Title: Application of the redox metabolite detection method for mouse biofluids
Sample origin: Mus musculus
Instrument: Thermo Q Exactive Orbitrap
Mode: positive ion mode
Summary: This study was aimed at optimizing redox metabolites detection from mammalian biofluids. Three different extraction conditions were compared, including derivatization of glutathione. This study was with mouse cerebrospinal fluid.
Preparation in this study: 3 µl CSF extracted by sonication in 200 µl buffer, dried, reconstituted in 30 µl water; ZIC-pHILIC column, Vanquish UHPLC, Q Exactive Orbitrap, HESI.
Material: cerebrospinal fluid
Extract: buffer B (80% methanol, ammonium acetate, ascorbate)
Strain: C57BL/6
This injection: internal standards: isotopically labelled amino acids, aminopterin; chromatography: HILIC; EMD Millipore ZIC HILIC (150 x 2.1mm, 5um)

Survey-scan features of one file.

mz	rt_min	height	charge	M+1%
113.067	3.79	1.0e5	-	-
113.075	3.79	8.4e4	-	-
74.096	3.84	4.4e6	-	-
266.024	3.84	1.0e5	-	-
113.075	3.84	8.9e4	-	-
150.112	3.94	1.7e6	1	7
114.091	3.94	5.2e5	-	-
118.123	3.94	1.5e5	-	-
171.076	3.96	2.4e5	-	-
274.974	3.96	2.1e5	-	-
148.982	3.96	2.0e5	-	-
150.076	3.99	1.8e5	-	-
243.097	3.99	1.4e5	-	-
217.082	4.01	5.7e5	1	10
400.967	4.01	9.0e4	-	-
903.819	4.04	1.1e5	-	-
74.096	4.11	4.1e6	-	-
268.103	4.11	7.6e5	-	-
74.096	4.21	4.1e6	-	-
180.086	4.21	2.9e6	1	6
114.091	4.21	5.0e5	-	-
215.102	4.21	2.9e5	-	-
252.107	4.21	1.8e5	-	-
162.076	4.26	1.1e5	-	-
157.097	4.29	4.3e5	1	8
242.099	4.29	1.5e5	-	-
162.998	4.29	9.7e4	-	-
220.118	4.31	1.8e6	1	10
114.091	4.31	5.1e5	-	-
267.008	4.31	3.2e5	1	7
161.056	4.31	2.7e5	-	-
208.081	4.31	8.5e4	-	-
157.170	4.44	1.6e5	1	14
143.081	4.46	4.1e6	1	7
74.096	4.46	4.0e6	-	-
125.071	4.49	2.7e5	1	8
114.091	4.57	5.5e5	-	-
217.082	4.59	1.2e6	1	10
130.159	4.59	1.0e6	-	-
297.180	4.59	2.0e5	1	17
